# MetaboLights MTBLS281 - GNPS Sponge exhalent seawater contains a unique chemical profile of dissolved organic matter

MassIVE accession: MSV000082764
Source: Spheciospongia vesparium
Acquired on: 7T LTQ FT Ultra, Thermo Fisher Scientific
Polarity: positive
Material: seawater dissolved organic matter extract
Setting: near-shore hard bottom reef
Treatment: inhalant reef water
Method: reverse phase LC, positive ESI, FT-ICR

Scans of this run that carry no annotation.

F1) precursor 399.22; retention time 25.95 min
225.1524	6
225.7929	10
228.0846	5
238.0620	6
246.2081	5
246.9485	5
273.2101	8
274.1175	6
280.9793	6
283.2816	8
283.9984	7
295.2296	9
300.6813	5
303.1444	7
309.0274	5
311.3668	11
314.3658	8
317.1137	7
325.2834	11
327.1458	10
335.3605	11
337.1230	11
338.0519	5
340.2539	10
341.1743	5
353.1808	26
354.4229	5
355.1262	18
356.2047	22
357.1151	5
363.0415	5
367.1470	16
371.2617	11
372.2151	7
381.1735	100
382.0681	49

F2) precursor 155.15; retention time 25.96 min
70.9203	4
72.9351	100
100.0387	2
108.9952	14
111.0544	8
111.9551	4
113.0043	14
127.0807	14
136.9759	30
137.9961	9
140.0684	2

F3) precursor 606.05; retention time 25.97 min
269.0456	15
293.3479	13
317.1818	18
349.1075	20
351.2280	13
358.0556	14
369.2370	19
378.1469	30
387.1203	17
402.3241	22
418.1432	17
434.0594	15
438.4177	20
453.2310	22
454.4724	15
473.2551	16
478.9900	14
508.2231	24
523.1888	24
534.1763	21
545.7853	15
546.3414	35
547.0695	18
558.0962	14
559.8524	16
560.4119	74
561.3124	64
562.3285	34
563.2645	14
565.2996	15
569.4200	33
570.2203	66
577.3231	22
587.2896	92
588.2339	100
589.1115	81

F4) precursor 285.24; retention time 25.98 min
217.1511	3
225.1599	2
226.1434	4
235.2357	10
239.0186	2
240.2249	5
241.0963	2
243.2139	5
249.1800	2
253.0686	100
257.1361	4
267.0833	17
268.2177	8
270.1389	3
271.2127	9

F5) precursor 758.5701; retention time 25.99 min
249.1410	21
258.1631	16
342.8383	18
345.9800	21
383.3079	21
402.3644	19
427.7301	27
439.3228	14
447.1584	61
448.9177	17
459.9913	18
510.9107	18
541.9830	15
543.4628	30
569.7822	21
590.0558	36
628.1522	27
633.3307	41
639.3745	30
645.2191	27
649.2527	16
654.1141	27
655.4707	18
671.1512	18
679.2151	55
685.3201	20
698.1495	20
699.2368	13
701.3468	100
715.2948	27
716.0641	42
721.3961	19
730.9011	15
731.7876	16
741.0340	99
741.8531	30

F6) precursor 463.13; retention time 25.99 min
280.1219	13
301.1914	10
302.2860	7
303.1913	7
320.0827	7
326.2348	7
327.2404	9
331.0163	9
333.3547	9
337.1736	9
343.2888	10
361.1931	12
364.3888	8
389.2762	9
390.2582	11
392.1963	14
400.4604	14
402.3180	16
404.4878	11
416.2330	9
417.3184	14
418.1802	13
419.2338	21
420.3117	20
421.2703	7
424.1007	9
426.2875	8
427.1804	8
429.0020	8
430.2606	12
434.3226	11
435.2886	21
436.1797	8
444.2320	71
445.2080	100
446.1318	21

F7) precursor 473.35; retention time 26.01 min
164.9827	2
175.1854	2
268.1776	3
269.0986	2
329.2672	3
331.2081	3
335.3148	3
347.1837	5
347.9002	3
355.0844	2
359.2489	3
374.6938	3
375.2074	2
387.1899	3
393.1075	3
399.1363	4
405.1997	4
409.0575	2
411.2765	2
413.2629	99
414.2004	6
416.4091	6
429.1180	7
430.0653	6
431.1342	100
431.6714	10
436.3929	3
437.1767	4
438.4093	3
440.8983	3
444.2391	3
445.4255	7
446.2990	4
454.1570	4
455.1941	62
456.1384	8

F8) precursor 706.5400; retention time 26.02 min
259.1164	10
286.3194	13
308.7519	20
337.8997	18
344.1930	34
354.3622	21
379.3589	11
384.8883	23
407.2923	12
409.8833	9
410.4141	15
411.3769	11
428.5049	21
429.2590	15
437.8752	39
473.3376	12
491.2781	23
516.1397	13
519.9495	18
523.2858	23
525.2204	18
533.0562	14
539.4282	12
603.1767	26
608.5636	14
612.0765	48
613.8869	20
626.3549	53
637.0274	10
647.2277	17
660.0446	27
662.2778	29
663.4203	10
665.1964	15
688.2368	100
689.6339	38

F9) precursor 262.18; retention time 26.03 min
135.8583	4
146.9338	3
148.0130	3
150.1427	3
161.1194	5
173.1842	6
174.0741	4
174.9062	4
176.1674	5
177.1887	5
187.2369	7
188.0716	18
189.1901	6
190.1515	17
192.1259	4
194.1335	6
202.1406	13
203.2034	12
205.1407	7
206.2125	10
216.1430	7
217.1166	8
218.0671	8
219.2070	11
220.0425	12
221.1047	7
226.1810	4
230.9725	5
233.9979	15
235.1917	3
242.2234	3
243.2322	8
244.1100	100
245.0169	23
247.0379	8
247.7485	8

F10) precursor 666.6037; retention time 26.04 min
324.9478	25
328.0176	25
368.0202	37
370.8143	21
373.1137	30
388.3056	19
407.3410	16
426.2187	17
437.9790	17
450.4980	26
459.1680	19
480.8232	56
485.2998	15
499.4699	20
515.3427	20
519.1757	20
523.4684	44
527.2656	35
533.5114	20
547.4859	16
579.1916	16
580.1953	15
584.7764	21
599.4354	35
602.2792	36
604.0688	22
605.3110	23
610.2291	17
621.2427	51
622.3323	70
631.4036	29
638.1064	21
648.2343	45
649.3755	100
651.2337	22
657.7434	22

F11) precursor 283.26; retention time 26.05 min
137.0578	6
166.9429	5
179.2164	6
189.1050	5
189.9676	6
194.0936	11
196.9551	6
199.1377	8
201.0975	5
205.1340	4
211.1510	5
212.1211	8
213.2304	4
219.2664	8
223.0230	9
224.1192	16
224.8063	8
226.2149	12
227.2445	9
237.1179	54
238.2262	14
239.1020	4
240.0746	22
241.1828	12
247.1171	20
248.1658	6
251.0894	9
253.1113	8
254.0822	7
255.2392	26
256.2474	5
265.1850	100
266.0721	30
267.1320	13
268.1841	8
269.2343	6

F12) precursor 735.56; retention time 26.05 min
242.0017	16
303.6686	13
369.2496	14
370.9183	15
372.2547	8
388.9984	12
404.1617	20
415.3250	16
425.3976	15
431.5036	10
438.2115	9
465.2645	43
472.3899	12
480.8550	36
485.9996	8
501.6574	9
575.3827	17
580.4453	22
589.9645	17
599.1185	8
666.9467	9
671.4627	25
673.6699	9
675.2902	9
677.6476	10
689.5466	32
690.3039	12
691.1974	49
691.7633	13
692.5843	11
698.9107	9
700.4633	15
705.0369	9
707.1946	96
717.1550	100
718.7476	20

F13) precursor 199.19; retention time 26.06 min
68.9142	12
70.0289	4
71.9335	10
80.0502	5
80.8736	9
82.0608	10
82.9855	19
83.9750	17
84.9452	6
95.9655	13
97.0798	15
98.1262	11
101.0720	15
107.0779	6
108.9321	5
111.0937	22
111.8678	9
112.9793	4
124.9866	6
127.0897	5
128.0111	5
129.0440	6
139.0992	26
139.9926	11
141.0659	6
142.9407	7
152.9437	16
157.9793	12
163.1068	4
163.9920	9
167.2095	11
171.0098	22
172.1638	11
181.0207	100
182.1136	18
184.1084	15

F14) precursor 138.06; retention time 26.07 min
68.9317	8
88.0737	3
93.0319	6
95.0715	4
95.9992	61
96.9403	16
109.1123	4
110.0389	30
110.9171	9
120.9488	23
123.0914	5
138.0627	100

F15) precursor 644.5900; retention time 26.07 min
224.9845	27
243.1475	18
268.3067	18
288.3289	19
300.9843	17
313.2549	19
323.1351	15
327.1429	24
343.0981	18
352.9749	41
355.1512	21
378.1510	13
416.2347	21
424.3482	14
442.2060	14
461.4358	24
469.2572	42
481.5358	22
494.3820	32
528.1436	12
534.5780	32
549.4142	15
556.4050	21
562.9506	14
563.9990	18
573.3091	29
580.3096	14
582.2450	11
583.0341	12
584.9422	38
589.3875	15
600.3087	16
608.2792	18
612.8475	16
626.1406	44
627.0413	100

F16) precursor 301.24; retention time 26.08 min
104.9697	3
128.0409	3
142.8554	2
172.0473	4
174.1493	4
175.1005	3
183.8912	4
185.1289	4
202.1824	5
206.9231	4
214.0803	6
215.2176	3
217.1044	5
224.1445	3
226.9443	6
227.9518	3
229.1868	6
238.9254	3
240.0827	4
241.0480	59
242.1014	14
243.1054	4
245.0587	6
255.0239	6
256.0954	11
257.1132	12
258.1343	6
259.0083	100
260.1046	5
265.2048	7
273.2205	15
274.1995	3
283.0748	51
284.1615	24
285.1589	4
301.2389	55

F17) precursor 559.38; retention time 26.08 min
248.2182	5
306.1734	4
307.1491	5
350.4165	8
371.1746	8
372.3216	17
374.8848	16
385.0882	17
395.2420	5
399.0422	14
411.4667	5
413.4110	6
416.2075	7
417.1456	5
429.0887	6
431.0365	24
433.2883	7
435.9904	7
477.4315	5
481.2774	16
482.3817	15
485.1968	5
487.3900	8
489.2690	6
491.4559	8
495.2385	6
500.1830	6
514.2469	9
515.1598	39
516.4712	20
517.3115	8
523.1562	5
528.2481	11
532.1683	18
541.1589	100
542.1708	46

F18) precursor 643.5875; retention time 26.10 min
286.1696	16
339.0076	17
341.2849	23
352.1519	18
359.2600	21
381.2858	46
392.2652	22
466.1743	13
480.3319	15
483.3311	41
492.1812	24
497.4755	36
503.2070	23
514.3044	19
520.3336	18
543.4197	28
549.4802	14
551.2539	32
553.3925	17
555.4647	14
563.3584	23
570.7015	19
575.4659	21
583.3805	84
585.1371	20
586.5997	37
596.8906	13
597.5016	21
599.2534	100
601.5902	20
606.8417	27
608.1058	28
610.8167	14
624.8748	40
625.4302	48
626.2401	39

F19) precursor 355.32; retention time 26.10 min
129.0828	3
201.9754	3
210.1573	4
216.0734	2
224.0714	2
227.1294	4
231.1293	2
242.0611	3
249.2895	2
254.1201	3
256.2716	2
269.2061	3
283.2900	5
285.2844	4
286.1780	2
293.1846	3
295.1902	13
296.1421	5
297.2880	6
309.0664	7
309.9479	8
311.3214	13
312.2087	9
313.2238	81
314.2703	100
319.3252	4
323.1041	4
327.1111	12
328.2549	2
331.0562	26
332.1390	25
337.0979	37
338.1311	16
339.3205	4
340.2547	2

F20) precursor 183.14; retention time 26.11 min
70.9007	6
97.0343	3
101.0074	19
106.8648	4
108.9902	7
111.9213	2
121.8936	5
123.1647	2
123.9922	16
124.9776	4
126.9163	3
137.0789	14
138.0077	12
138.9984	24
140.1086	2
141.0063	13
141.8675	100
147.1659	4
153.0351	2
155.1340	19
155.9099	2
160.0992	4
165.0726	55
166.0452	30

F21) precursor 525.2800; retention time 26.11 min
190.1899	5
273.0918	8
303.2458	7
312.1735	9
334.7789	6
339.2096	6
342.3154	6
363.1290	9
364.9078	7
384.1183	5
405.2607	5
410.0833	7
437.3828	6
438.2230	6
454.3619	6
455.2482	6
456.6570	12
457.2929	6
463.0878	6
465.4065	6
466.0794	5
467.1203	20
476.7499	9
479.2733	16
480.1995	16
481.3126	25
482.1885	10
483.3383	5
483.9887	5
489.3999	6
497.0403	5
506.2716	8
507.2259	71
508.2903	21
509.1348	7
525.2736	100

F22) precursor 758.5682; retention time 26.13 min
306.2393	12
354.1564	14
380.9866	15
385.8682	10
393.4054	10
407.1057	16
413.0889	19
420.0821	32
427.3400	10
435.5258	26
460.9031	10
471.0058	15
486.3477	30
529.0718	15
532.4053	14
535.5764	19
541.2796	11
595.7214	14
598.5659	19
605.4009	15
627.1736	12
640.2172	19
647.3937	23
652.3139	16
655.1620	12
660.1941	29
680.1923	10
700.4783	22
709.8960	22
713.0165	27
717.4264	10
727.9443	11
729.2043	12
731.3094	25
740.2563	100
741.0863	16

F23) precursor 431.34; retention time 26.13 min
243.1249	3
318.2173	2
343.1136	2
357.3782	3
360.3683	2
363.0510	2
370.6776	3
373.1530	3
385.2996	6
386.1735	2
387.2368	4
388.0334	3
390.2317	3
395.0860	3
398.9927	2
403.1552	5
404.1043	4
413.2253	100
414.1101	13

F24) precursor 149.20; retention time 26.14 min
80.9769	39
105.0055	47
107.0952	26
108.0095	86
109.0325	42
119.1137	15
121.0463	100
125.9167	6
130.9996	41
132.0456	92
134.0971	54

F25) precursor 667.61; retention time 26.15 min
283.1744	29
322.9166	20
328.0932	23
331.2636	21
341.3746	30
356.0611	46
358.1822	38
403.0752	32
422.1602	18
448.3314	20
485.1681	32
486.5638	26
491.3113	44
512.5698	18
535.6523	33
540.2474	20
548.1609	42
567.0988	30
579.3585	51
580.4061	18
583.0745	26
584.5223	18
604.7300	25
605.3326	35
609.2975	35
621.0592	52
622.1866	26
623.3847	19
624.3021	40
629.0350	17
630.8538	100
639.3171	22
640.2356	35
644.0092	27
649.1874	31
650.0887	94

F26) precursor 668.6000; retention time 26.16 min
238.1171	13
253.0777	11
295.0825	7
311.1442	10
318.0919	8
332.3808	14
342.8979	8
347.3095	10
358.2119	10
389.1667	7
429.4099	13
433.1655	10
445.1970	8
451.2579	15
457.2599	10
493.7474	7
495.3138	19
521.8383	9
532.0220	18
538.2639	11
543.3380	11
544.2719	8
553.1022	12
587.1480	8
588.4121	13
589.4243	7
596.3969	23
600.2390	10
606.0029	13
611.5186	10
623.0073	26
624.4133	46
632.3516	11
633.3594	27
650.3987	100
651.1815	51

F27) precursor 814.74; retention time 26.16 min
233.0905	12
280.8722	13
322.0579	25
327.0664	18
353.0737	13
428.2576	17
441.3908	24
455.2616	18
466.5639	20
467.3650	15
473.2421	16
477.4144	19
478.0849	12
493.0817	29
502.0922	14
510.7965	10
512.9634	46
515.2538	13
518.2808	13
524.1967	19
551.3995	28
652.4833	19
654.0641	15
669.0078	44
682.2799	14
694.8554	20
702.5818	15
707.4733	24
733.7529	25
734.5988	47
741.9952	86
750.4814	18
754.4187	100
756.5489	68
795.8237	70
796.5606	49

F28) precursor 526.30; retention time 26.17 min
194.9455	9
217.0896	6
219.1990	12
299.2480	7
328.2483	6
338.1947	15
390.1206	11
399.2603	14
401.2832	9
416.0340	16
423.0971	8
424.4680	6
429.4374	10
439.6988	9
445.8455	9
451.4026	9
456.1291	10
463.2411	13
464.1613	17
465.0928	16
466.3930	12
467.0650	8
480.0981	24
481.2321	48
482.0164	20
483.0538	16
483.7130	9
485.1144	8
489.8325	14
490.4324	13
495.2034	8
496.9722	29
507.3994	19
508.3060	100
509.1526	30
511.3954	8

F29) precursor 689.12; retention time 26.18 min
305.0161	16
323.0985	16
347.3236	19
362.3886	20
369.0219	29
378.9271	21
382.3549	17
383.0914	21
410.0857	17
426.2003	33
469.2506	18
478.4676	15
507.9959	26
526.9148	30
535.3215	16
554.5338	26
571.2861	45
575.3203	17
602.3189	22
608.3386	26
627.1643	23
629.4370	26
631.1625	40
638.8550	16
642.9305	25
644.4183	29
645.4573	28
647.2293	41
652.1438	19
653.0996	37
657.0015	49
660.4655	18
670.1124	100
670.9724	40
671.5604	17
672.1779	39

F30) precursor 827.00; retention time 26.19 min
311.1798	15
373.1761	40
390.9058	11
411.2559	16
431.2249	15
439.2532	17
447.9542	16
451.2217	25
463.3225	9
474.1808	14
479.2920	19
483.1483	14
491.3250	34
501.3383	10
516.5048	19
517.3339	10
533.2596	31
534.5004	26
598.2886	9
602.7130	22
663.3733	14
668.2636	24
703.0781	13
706.1715	23
725.2611	22
726.3701	17
746.3647	10
754.2380	25
758.0895	21
761.6397	19
763.1796	14
780.5815	10
781.2350	25
789.1591	17
808.5218	100
809.3517	36

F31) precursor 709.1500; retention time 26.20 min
265.0677	21
281.2796	17
329.1758	33
333.0058	19
359.1403	22
367.3882	35
396.9038	20
413.3661	44
415.2432	27
436.1530	15
478.1171	14
479.5607	18
503.9558	15
505.2477	32
508.2394	15
521.0265	16
539.2748	21
549.1193	34
589.4757	35
590.3964	25
637.1301	43
644.5753	24
648.3521	33
650.6084	91
663.3352	89
665.1749	42
667.2811	39
671.2264	28
672.9469	31
673.4520	22
674.1613	18
681.2916	27
688.5587	21
690.3815	74
691.1678	100
691.7225	30

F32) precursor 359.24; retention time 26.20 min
160.0853	5
194.1198	4
205.0740	6
230.9505	8
232.1843	7
252.1567	5
255.0385	6
256.1068	6
263.2789	5
282.2474	9
285.0771	4
286.1218	13
288.2110	6
289.1648	7
295.1281	8
298.0966	7
299.2580	15
300.3127	6
301.1477	10
302.9482	4
311.9987	10
313.0859	22
314.2129	19
315.0872	28
316.1874	9
317.1040	11
323.1903	11
326.7213	4
329.1346	7
330.2773	6
331.1525	23
332.2300	7
340.2999	19
341.1335	100
342.1714	43
343.2764	12

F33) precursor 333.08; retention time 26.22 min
151.0844	8
199.0723	7
202.2171	7
204.1803	7
206.0726	6
207.0201	9
208.2418	8
221.9500	6
230.2362	7
247.2182	8
259.1982	10
263.0807	7
269.1986	6
271.1934	24
273.2051	12
274.2488	12
277.0103	14
287.0270	24
288.2469	31
289.0919	21
290.1133	6
297.2309	11
305.1999	25
314.2890	42
315.1409	100
316.2484	18

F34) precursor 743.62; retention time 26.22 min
227.1200	10
290.1989	10
351.3101	13
358.1794	34
392.4624	24
394.3092	19
406.2444	21
407.3446	13
410.1284	26
417.1295	15
435.2397	25
437.9777	15
453.2699	21
477.9993	20
491.2697	12
530.9722	13
537.1556	10
547.5404	32
597.2080	23
615.4712	23
616.3697	10
629.0018	63
639.5826	13
663.0912	17
681.6346	12
683.6700	22
685.2542	10
687.1160	12
695.9432	11
700.5909	11
704.7906	41
705.3715	10
707.9980	36
715.2309	30
725.5147	100
726.1628	11

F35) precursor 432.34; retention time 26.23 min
158.9192	3
238.2697	4
240.0443	4
283.1841	3
287.0987	5
319.2040	4
322.1625	3
324.0844	4
329.2558	3
331.2107	3
335.2433	4
345.2010	5
356.2815	3
358.4085	3
360.3454	3
370.3732	5
371.4370	3
372.3787	4
374.2384	4
375.2350	6
386.2142	8
387.3958	3
388.3183	11
389.2075	8
390.2687	7
391.2926	35
396.1544	4
397.1930	4
400.3124	4
404.4970	3
405.3453	5
408.7029	15
409.2164	6
414.1919	100
415.1902	22
417.7847	5

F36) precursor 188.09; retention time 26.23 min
81.1066	3
83.9288	11
86.1168	5
89.0756	6
95.9146	6
107.9670	6
110.0341	17
110.9573	26
117.9511	8
126.0011	71
128.1373	16
128.9493	24
131.9300	7
133.0980	6
142.0020	21
145.9627	44
146.9655	13
148.1130	28
152.1704	13
158.0683	11
160.1341	36
170.0418	100
171.1833	22
173.1090	64
176.0163	14

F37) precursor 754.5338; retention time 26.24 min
268.9411	2
376.9475	3
406.2414	2
429.1693	2
511.2376	3
524.3012	2
567.8958	2
571.4690	26
573.3223	3
694.3323	2
695.3170	100
736.2474	7

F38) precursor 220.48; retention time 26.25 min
81.0899	4
107.9336	5
110.0410	3
110.9671	5
124.9761	5
132.1086	3
136.0768	8
138.1187	4
142.0197	5
145.0340	5
146.9515	9
149.1155	11
150.0340	12
152.1697	7
160.1509	10
161.0928	13
162.0743	12
163.1331	7
163.9544	7
174.0436	15
175.0777	15
176.0097	19
177.1979	22
178.1142	29
179.0737	21
179.9205	7
185.8501	5
188.1085	6
190.0498	6
191.1888	3
192.0902	28
193.1658	7
202.0398	100
203.1344	62
204.2394	49
205.0964	7

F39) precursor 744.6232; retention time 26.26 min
288.9632	15
303.1725	8
336.3557	15
357.2672	13
358.0698	10
360.8305	12
376.3912	18
386.3326	12
388.1595	15
393.3583	28
407.1511	9
415.4126	14
422.0274	9
427.1566	19
437.7824	9
440.1214	9
462.0824	15
482.7669	12
504.2313	9
512.2477	8
550.8558	34
598.7538	10
603.4547	10
607.4020	11
632.4549	7
639.1143	9
647.2384	19
658.4457	8
685.3215	9
685.9955	10
686.5844	8
701.6660	9
702.1786	11
707.8633	24
726.2195	100
727.0156	63

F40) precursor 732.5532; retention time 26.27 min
257.9208	8
326.2955	12
344.1734	7
365.3632	8
383.4068	11
398.2502	14
403.4038	11
406.1570	22
444.1960	8
454.3345	19
476.2288	16
478.5813	12
500.1456	21
527.0929	8
528.9874	9
544.4853	8
545.0336	11
550.4245	16
553.9137	16
556.9933	10
567.1111	7
568.1812	15
570.2306	17
574.3641	7
593.2984	30
626.3361	14
634.1330	12
644.6168	8
649.1261	7
668.4051	16
678.7896	9
686.2917	24
687.3326	12
688.1821	13
714.3322	100
715.3231	35
